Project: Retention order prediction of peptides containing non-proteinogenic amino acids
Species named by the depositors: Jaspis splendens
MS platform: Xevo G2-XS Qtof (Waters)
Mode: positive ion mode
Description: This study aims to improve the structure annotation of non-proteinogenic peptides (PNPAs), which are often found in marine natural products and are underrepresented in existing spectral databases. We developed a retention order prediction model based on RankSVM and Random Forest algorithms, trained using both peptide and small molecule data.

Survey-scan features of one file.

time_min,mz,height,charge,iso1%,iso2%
13.34,143.931,2.6e2,-,-,-
13.35,241.887,5.0e2,-,-,-
13.35,184.958,2.3e2,-,-,-
13.35,114.971,2.9e2,-,-,-
13.36,263.860,3.0e2,-,-,-
13.36,100.929,4.2e2,-,-,-
13.36,143.968,2.7e2,-,-,-
13.37,114.967,2.6e2,-,-,-
13.37,139.959,2.5e2,-,-,-
13.37,100.932,5.3e2,-,-,-
13.37,512.824,4.8e2,-,-,-
13.37,126.955,2.5e2,-,-,-
13.37,221.086,4.1e2,-,-,-
13.37,107.950,2.9e2,-,-,-
13.38,263.865,4.8e2,-,-,-
13.38,154.964,3.3e2,-,-,-
13.38,156.966,2.6e2,-,-,-
13.38,131.931,2.4e2,-,-,-
13.39,512.836,2.8e2,-,-,-
13.39,258.892,5.1e2,-,-,-
13.39,263.862,2.8e2,-,-,-
13.39,163.944,5.0e2,-,-,-
13.39,139.960,4.3e2,-,-,-
13.39,512.822,3.6e2,-,-,-
13.40,221.088,3.2e2,-,-,-
13.40,241.882,5.2e2,-,-,-
13.41,258.884,3.6e2,-,-,-
13.41,74.952,2.3e2,-,-,-
13.41,107.950,3.4e2,-,-,-
13.42,241.878,3.4e2,-,-,-
13.42,147.941,2.3e2,-,-,-
13.42,155.987,2.3e2,-,-,-
13.42,130.964,4.9e2,-,-,-
13.42,182.968,3.1e2,-,-,-
13.42,107.955,3.0e2,-,-,-
13.42,453.787,2.6e2,-,-,-
13.43,142.967,3.7e2,-,-,-
13.43,241.883,3.4e2,-,-,-
13.43,132.960,2.3e2,-,-,-
13.43,144.959,2.3e2,-,-,-
